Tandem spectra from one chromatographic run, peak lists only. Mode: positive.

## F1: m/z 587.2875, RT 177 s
587.289 999
585.212 94
585.122 101
570.258 116
559.295 81
503.195 178
502.198 537
502.135 77
474.199 88
417.190 72
329.136 76
293.136 95
282.115 122
270.115 77
265.136 99
233.162 72
232.155 113
199.039 146
188.145 398
130.063 81
120.081 619
86.095 182

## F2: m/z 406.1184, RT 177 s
383.105 154
381.094 56
354.394 56
351.146 57
339.117 112
315.108 85
298.101 66
297.100 999
290.021 69
279.084 115
269.106 71
261.053 69
255.094 63
253.119 98
237.074 105
235.101 98
214.043 78
210.115 73
193.052 56
140.113 63
130.036 56
127.039 63

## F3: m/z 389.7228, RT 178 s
389.726 999
388.206 50
387.200 75
381.216 47
376.223 96
375.727 145
373.064 64
367.083 46
364.915 50
354.213 47
351.208 52
351.179 49
340.709 95
340.210 61
306.071 70
291.688 46
267.142 50
250.035 49
237.130 59
175.035 91
161.095 49
86.096 57

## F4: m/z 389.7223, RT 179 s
389.725 999
384.144 77
381.206 126
376.146 87
367.076 85
341.206 97
340.216 235
327.783 85
322.105 73
296.055 150
291.680 133
231.115 73
229.087 80
223.955 73
207.063 99
183.042 80
177.051 177
176.129 114
169.088 80
165.096 109
161.094 116
145.029 90

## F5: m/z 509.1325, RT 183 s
509.134 368
495.186 387
494.176 999
473.505 85
451.168 136
433.168 128
395.065 151
389.167 159
377.052 179
371.167 66
333.065 67
325.034 80
317.056 77
307.131 234
216.070 65
207.068 396
191.079 168
185.105 81
177.056 282
176.038 72
175.041 173
173.070 85

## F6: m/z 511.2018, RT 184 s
511.199 105
509.170 131
509.129 350
495.171 97
494.178 999
494.107 91
451.174 123
449.527 94
393.097 88
389.175 120
375.102 77
337.054 157
307.126 233
245.055 99
229.091 86
207.065 123
191.079 299
189.065 74
179.109 105
178.057 105
177.053 322
161.060 74

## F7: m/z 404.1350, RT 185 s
402.231 70
402.113 83
337.782 88
313.146 90
307.065 60
301.070 79
270.125 88
247.025 63
243.082 116
242.083 999
228.071 76
227.056 95
218.893 67
215.016 58
213.041 70
199.152 67
189.003 58
186.103 79
170.996 60
163.081 137
162.052 125
127.034 63

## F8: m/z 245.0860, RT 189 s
243.106 128
236.084 174
234.991 83
234.952 120
230.092 74
229.085 999
229.052 74
227.119 91
214.057 94
203.070 80
203.016 71
197.056 74
190.056 71
185.104 74
176.864 120
171.046 91
170.082 74
149.095 94
108.086 108
99.050 102
96.087 97
93.940 83

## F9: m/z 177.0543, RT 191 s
177.056 999
174.068 70
161.969 82
158.998 73
158.969 42
158.005 220
157.970 68
152.999 51
149.060 62
145.026 414
144.992 82
133.928 68
132.038 70
130.992 56
124.994 45
117.032 211
116.973 70
106.996 68
78.041 65

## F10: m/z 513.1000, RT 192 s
513.106 999
511.138 131
483.109 106
451.657 100
406.468 128
348.106 483
337.056 402
335.154 128
334.095 98
333.085 154
315.151 145
301.059 142
281.036 106
270.142 114
253.188 103
231.141 120
207.063 109
199.039 181
180.080 95
177.054 463
126.051 106
123.077 117

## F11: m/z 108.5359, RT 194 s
104.035 266
103.029 170
87.003 999
76.990 223

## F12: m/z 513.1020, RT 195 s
513.103 999
510.169 94
506.753 63
445.029 61
440.165 54
427.128 63
355.091 56
348.102 94
337.119 64
337.054 558
334.100 51
332.141 71
331.199 61
282.079 54
271.094 53
249.084 53
224.214 54
199.034 66
177.055 438
176.796 58
176.058 51
145.026 63

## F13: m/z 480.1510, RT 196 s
480.154 653
463.118 42
348.099 50
319.098 185
318.097 999
303.072 337
289.057 47
288.058 92
286.067 95
285.065 162
269.075 42
257.072 131
242.044 54
236.217 42
234.163 46
196.110 44
166.063 50
147.036 44

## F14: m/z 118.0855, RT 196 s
118.087 999
106.020 64
95.927 117

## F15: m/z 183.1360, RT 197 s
183.136 999
179.003 24
177.984 71
177.049 59
176.980 45
172.969 73
170.966 39
169.055 43
159.972 258
148.975 53
148.944 49
141.961 77
133.978 65
123.078 93
119.839 41
113.962 118

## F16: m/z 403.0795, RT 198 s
395.017 150
392.046 172
383.137 246
381.091 185
372.078 999
354.085 176
352.062 194
333.054 238
323.148 167
321.050 167
318.070 651
317.064 748
302.035 224
271.133 207
261.015 194
257.052 180
243.020 273
219.017 180
177.054 220
143.083 154
105.033 224
98.977 145

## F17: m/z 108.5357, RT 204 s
96.007 615
87.004 871
86.007 563
77.998 999

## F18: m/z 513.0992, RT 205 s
513.097 999
511.327 120
511.137 164
510.301 174
500.155 120
489.073 131
413.125 174
408.807 127
365.434 127
339.085 124
337.053 320
317.135 120
295.078 124
252.071 160
248.096 124
247.104 196
227.169 120
199.016 164
190.139 134
177.059 472
153.118 116
121.065 164

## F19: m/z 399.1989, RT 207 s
399.202 999
397.152 59
387.011 84
382.088 69
357.104 61
350.115 65
348.804 82
302.105 61
279.041 67
264.145 73
239.149 71
238.155 159
237.146 142
236.107 63
234.949 63
225.055 65
210.016 59
207.065 88
203.059 65
197.056 61
185.042 69
105.032 75

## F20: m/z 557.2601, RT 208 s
555.224 150
453.211 72
436.197 49
435.203 372
417.187 91
292.161 104
291.157 491
275.156 59
274.153 192
273.147 999
273.113 93
255.139 237
245.149 45
213.129 56
207.068 40
203.106 83
187.075 49
177.092 40
173.084 42
151.037 84
134.060 54

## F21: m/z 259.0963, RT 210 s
259.098 999
252.957 135
244.104 50
244.071 55
240.083 45
240.038 64
236.946 45
234.942 114
233.086 47
230.056 104
229.050 228
228.221 76
227.066 71
217.099 50
217.052 126
216.942 48
205.047 150
204.006 45
199.071 55
189.053 124
169.057 45
133.982 76

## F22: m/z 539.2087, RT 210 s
539.205 999
519.012 167
516.498 160
509.998 380
509.807 115
508.516 138
507.496 393
507.190 115
498.495 187
456.207 115
454.177 233
453.171 730
442.474 118
435.155 252
393.143 154
348.987 147
344.119 167
292.118 121
249.043 124
229.087 154
208.065 160
127.038 144

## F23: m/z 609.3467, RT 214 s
555.326 228
343.279 194
326.286 108
325.274 228
323.261 190
308.268 222
307.262 999
305.249 202
301.070 106
290.254 159
289.253 487
207.067 155
199.130 106
169.116 139
163.151 141
149.131 143
121.099 235
119.090 102
111.118 100
95.083 157
85.027 157
81.074 149

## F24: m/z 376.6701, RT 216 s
376.668 999
375.103 29
374.195 39
362.661 49
362.139 31
355.158 66
354.653 127
352.916 37
349.162 40
341.158 38
340.664 87
339.140 31
332.652 47
328.145 37
244.088 30
233.074 34
185.129 33
184.101 31
183.046 29
161.131 31
153.009 37
137.109 30

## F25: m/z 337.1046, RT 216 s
337.106 999
318.278 32
316.109 30
312.924 37
308.913 56
306.099 32
295.926 39
269.034 35
249.004 28
241.002 30
224.038 29
195.012 32
176.165 30
174.159 36
162.137 40
159.030 52
146.037 38
145.049 36
126.048 30
112.114 33
109.029 56
85.028 68

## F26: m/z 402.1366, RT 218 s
402.135 220
382.175 229
371.107 161
352.085 179
350.114 721
347.069 197
307.089 350
299.093 206
298.087 435
293.140 175
278.094 497
269.088 999
261.097 202
255.150 188
251.065 188
235.076 242
228.056 170
226.068 202
221.033 193
181.043 242
127.034 287
105.034 385

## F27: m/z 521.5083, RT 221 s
519.153 158
518.654 170
507.500 999
503.581 130
498.494 739
498.453 229
470.675 150
454.932 217
450.210 130
408.118 170
396.059 122
386.478 142
358.219 134
320.986 130
274.069 269
269.100 146
256.133 667
256.098 150
243.103 158
165.071 122
123.118 174
120.081 126

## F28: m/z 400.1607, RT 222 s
400.161 252
396.469 55
376.132 74
369.097 55
367.126 65
362.105 56
350.111 131
328.056 83
326.106 60
314.119 69
296.111 222
276.063 55
266.135 62
229.082 99
215.021 56
202.959 71
152.069 118
135.068 53
134.060 999
131.069 71
119.050 55
107.083 55

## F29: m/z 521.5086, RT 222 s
507.491 43
498.493 43
275.072 106
274.070 999

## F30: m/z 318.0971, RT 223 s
318.099 999
305.074 72
304.078 147
303.073 913
298.094 91
291.087 80
288.052 296
287.098 89
278.884 80
270.034 97
268.181 80
260.056 230
246.040 689
232.991 75
222.058 105
197.074 72
156.997 72
150.066 100
142.069 72
135.000 69
134.943 77
95.048 72

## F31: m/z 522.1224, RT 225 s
522.124 592
510.007 68
507.503 75
498.495 165
478.134 58
306.251 46
275.070 69
274.071 999
230.043 47
145.098 50

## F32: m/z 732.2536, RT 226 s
691.244 500
682.238 646
681.240 782
664.239 519
663.230 999
647.254 313
621.236 242
619.253 282
543.190 247
525.197 237
515.232 424
499.199 459
481.192 596
471.205 278
455.205 242
453.200 267
427.162 272
419.190 267
413.200 368
337.142 237
297.121 464
207.067 278

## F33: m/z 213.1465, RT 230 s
213.145 999
209.097 71
203.078 55
172.973 104
162.009 156
160.054 39
157.058 110
148.051 78
147.984 71
143.999 285
142.983 159
141.088 52
122.029 91
114.961 52
105.030 58
102.969 81
96.995 78
84.958 110

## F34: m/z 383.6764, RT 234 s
383.677 999
377.186 10
375.678 14
375.173 65
374.671 127
370.686 8
370.173 15
369.678 25
369.170 13
368.669 46
361.668 9
361.181 13
360.672 23
355.171 9
354.669 11
313.136 23
298.140 9
285.100 9
273.141 8
239.109 8
177.103 8
136.075 16

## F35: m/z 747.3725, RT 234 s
747.376 909
733.351 70
732.367 239
728.410 70
723.386 116
722.385 230
720.366 126
720.310 54
692.373 85
610.317 54
609.308 90
600.275 58
582.266 56
384.684 174
384.178 512
383.677 999
375.173 54
374.666 137
361.157 54
339.102 66
276.126 64
201.165 57

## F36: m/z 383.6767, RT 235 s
383.677 999
376.682 14
375.679 9
375.173 33
374.673 104
372.120 9
369.676 17
369.169 14
368.670 30
361.675 9
361.181 14
335.164 9
331.155 9
313.151 8
250.085 11
244.089 8
239.105 9
231.093 11
193.139 8
170.060 9
130.066 14
107.047 8

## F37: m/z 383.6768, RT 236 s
383.679 999
379.075 49
376.670 57
375.155 44
374.669 62
368.670 52
352.156 47
340.676 60
339.126 52
332.086 63
324.047 67
308.136 50
256.042 55
254.038 52
245.995 57
235.089 44
230.093 67
223.054 49
217.110 47
212.924 47
210.043 60
125.007 49

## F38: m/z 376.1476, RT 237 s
376.148 999
373.769 14
362.148 21
360.137 14
355.150 14
353.094 16
340.142 17
327.125 21
325.123 16
323.110 19
322.113 16
312.119 25
287.059 13
284.065 13
274.068 16
272.071 13
269.110 21
255.071 18
231.080 16
170.058 73
131.070 15
130.064 238

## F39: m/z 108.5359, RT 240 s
98.802 84
98.667 49
98.512 999
97.516 94
96.992 58
96.006 104
86.999 152

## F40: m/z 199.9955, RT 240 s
199.992 999
187.074 152
178.974 76
176.973 360
176.042 102
176.013 203
175.976 110
175.951 63
174.975 186
163.069 51
158.969 127
158.953 127
155.976 102
145.945 119
140.955 59
127.153 127
124.998 114
94.072 157

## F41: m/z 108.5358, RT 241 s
98.742 59
98.603 53
98.511 999
96.010 103
87.504 131
87.004 300

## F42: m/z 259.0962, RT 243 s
259.094 999
254.959 156
253.955 82
252.945 164
249.066 46
244.072 100
243.065 63
236.926 67
234.952 217
230.052 88
229.049 110
216.036 43
213.060 77
210.037 37
202.001 37
197.030 52
189.050 57
188.059 42
177.066 48
173.009 48
135.043 45
131.046 37

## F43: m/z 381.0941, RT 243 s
381.091 999
379.069 136
366.073 112
365.116 87
358.119 78
358.092 74
353.165 84
352.986 87
347.180 74
324.884 84
313.153 124
307.121 78
304.360 102
247.129 109
235.127 84
226.158 84
214.914 99
183.189 121
183.033 81
159.042 74
144.954 93
123.120 93

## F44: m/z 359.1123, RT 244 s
359.109 999
356.694 38
345.104 36
344.089 210
338.917 32
331.177 33
329.061 39
327.083 71
326.082 120
314.079 43
307.777 36
298.085 167
287.072 31
243.189 40
226.015 35
223.938 37
219.022 31
199.079 33
197.050 42
183.028 30
162.068 77
97.027 31

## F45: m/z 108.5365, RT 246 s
106.034 644
105.010 666
99.012 511
97.004 266
87.005 910
86.008 999

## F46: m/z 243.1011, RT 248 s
243.103 999
236.944 173
225.137 106
211.069 77
203.970 125
201.058 106
200.947 96
200.040 115
190.059 149
189.102 53
189.056 375
189.032 58
187.032 144
171.958 154
165.064 125
144.082 135
132.056 149
131.048 106
84.105 245
81.065 139

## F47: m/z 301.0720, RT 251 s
301.074 999
290.910 135
286.052 342
285.031 139
279.099 139
271.108 139
259.797 114
259.155 135
259.066 175
258.050 355
250.937 114
249.017 135
237.085 130
216.056 143
209.106 114
188.089 196
177.089 110
151.074 114
142.088 114
128.069 212
107.083 114
85.064 110

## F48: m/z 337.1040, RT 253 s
337.108 999
335.230 39
320.282 33
312.928 72
308.902 37
303.081 54
294.917 110
285.063 70
280.910 31
277.910 39
263.008 29
235.041 50
232.089 48
227.169 70
214.063 46
212.922 41
209.096 35
206.970 35
199.070 66
188.114 50
175.131 50
131.047 64

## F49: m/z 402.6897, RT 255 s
402.691 999
388.693 58
381.195 20
361.664 23
360.146 20
355.172 26
353.175 54
339.130 28
338.685 22
338.161 44
321.873 22
313.107 21
303.137 21
297.135 36
276.317 19
262.986 29
256.131 20
249.118 22
248.073 24
215.027 20
191.090 23
130.065 293

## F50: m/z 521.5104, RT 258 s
519.703 116
509.999 125
508.510 241
507.499 999
498.481 316
497.653 116
481.030 132
477.835 122
465.138 132
460.831 128
459.278 128
458.153 116
453.115 106
443.273 110
442.500 132
432.172 119
339.258 106
326.900 116
294.087 144
284.262 125
233.019 106
203.101 128

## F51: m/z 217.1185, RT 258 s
217.120 999
214.993 103
207.026 79
204.057 91
195.050 144
193.054 252
191.056 94
184.027 73
180.958 79
179.047 152
178.996 47
173.120 105
170.041 117
161.153 76
161.031 41
160.988 120
159.125 117
139.016 35
133.929 35
118.061 62

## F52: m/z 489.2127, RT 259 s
489.216 999
487.272 172
487.194 279
481.077 163
464.891 265
464.863 186
460.665 186
445.221 200
427.204 242
410.955 167
342.145 209
314.856 153
309.081 260
261.093 153
233.078 158
226.202 181
225.116 158
187.081 209
162.058 228
161.062 437
151.151 167
135.089 153

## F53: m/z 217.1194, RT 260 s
217.117 999
215.160 35
200.951 49
198.158 83
195.056 60
193.058 264
186.162 32
177.004 42
170.962 46
170.034 48
162.134 44
161.037 77
150.053 31
147.975 34
137.122 35
133.095 34
125.986 41
122.108 38
115.070 36
105.038 32
95.088 36
84.946 39

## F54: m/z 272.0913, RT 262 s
272.089 621
259.060 59
258.070 169
257.069 999
242.048 57
234.949 49
231.934 40
229.069 92
214.048 248
182.862 40
182.066 64
106.044 57

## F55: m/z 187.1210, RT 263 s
187.120 999
170.945 83
170.038 65
169.197 52
166.030 59
164.119 117
158.074 102
156.082 105
144.996 55
142.075 89
135.084 68
119.999 68
112.113 65
99.118 62
93.017 46
85.099 86

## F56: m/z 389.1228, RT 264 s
389.125 999
387.201 24
377.156 25
375.099 38
374.094 79
361.084 31
360.080 71
359.077 442
346.132 22
338.849 23
326.040 32
324.117 22
316.059 46
300.903 24
299.897 24
248.116 23
215.018 35
197.009 49
177.128 24
158.996 24
145.048 26
144.956 24

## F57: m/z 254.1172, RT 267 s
254.119 999
241.935 101
239.153 72
238.913 72
236.961 114
235.953 80
234.960 299
226.984 76
226.084 101
223.035 126
217.027 46
216.908 63
213.917 84
212.958 240
201.947 72
200.108 93
198.934 67
190.978 51
189.157 110
187.082 122
168.978 118
105.029 215

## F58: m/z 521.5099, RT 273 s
508.009 463
507.499 999
498.995 321
498.499 138
475.748 110
475.176 138
459.238 179
434.126 122
431.939 114
424.473 130
395.982 134
395.460 134
359.862 223
357.105 134
330.160 130
297.119 122
296.867 118
229.952 110
221.772 171
175.988 166
148.078 138
137.055 106

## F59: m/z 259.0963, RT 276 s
259.098 999
254.956 120
252.948 177
244.997 37
244.074 48
236.947 87
234.946 88
231.104 37
231.059 48
230.055 103
229.048 100
218.052 54
217.046 80
216.924 52
205.048 66
202.032 37
190.066 44
189.050 96
187.036 48
171.079 107
163.029 41
161.059 37

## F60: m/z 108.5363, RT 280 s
100.027 524
98.998 999
90.009 649
87.004 799

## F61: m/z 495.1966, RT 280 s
485.170 693
484.207 673
461.978 693
447.150 591
423.025 734
422.089 653
411.006 571
375.157 551
353.157 612
350.872 755
334.880 612
327.040 653
323.074 918
305.010 571
299.150 632
266.153 816
252.116 653
248.129 591
247.117 775
244.060 999
178.804 551
171.023 714

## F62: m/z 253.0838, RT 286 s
253.085 999
248.937 63
245.054 50
238.910 68
237.193 81
234.949 44
232.037 68
229.933 78
216.116 58
212.238 60
210.035 63
201.040 94
193.041 68
186.091 60
175.045 110
161.092 42
159.102 73
157.996 63
153.023 42
152.971 58
134.943 47

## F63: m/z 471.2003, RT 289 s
471.204 999
455.195 56
454.198 79
428.217 61
427.207 134
426.199 89
425.193 451
423.733 58
409.174 80
407.191 95
367.191 59
345.816 56
332.885 68
272.115 69
261.147 71
233.097 64
225.129 64
213.092 132
188.075 61
175.076 114
161.059 402
144.056 61

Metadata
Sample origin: Citrus sinensis
Mass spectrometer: maXis 4G
Study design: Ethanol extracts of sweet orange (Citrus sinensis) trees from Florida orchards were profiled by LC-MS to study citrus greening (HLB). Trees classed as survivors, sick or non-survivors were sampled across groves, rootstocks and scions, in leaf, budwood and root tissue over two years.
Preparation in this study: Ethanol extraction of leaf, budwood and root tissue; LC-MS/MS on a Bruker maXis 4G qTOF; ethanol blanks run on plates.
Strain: Hamlin scion
Material: Leaf
Extract: ethanol
Project: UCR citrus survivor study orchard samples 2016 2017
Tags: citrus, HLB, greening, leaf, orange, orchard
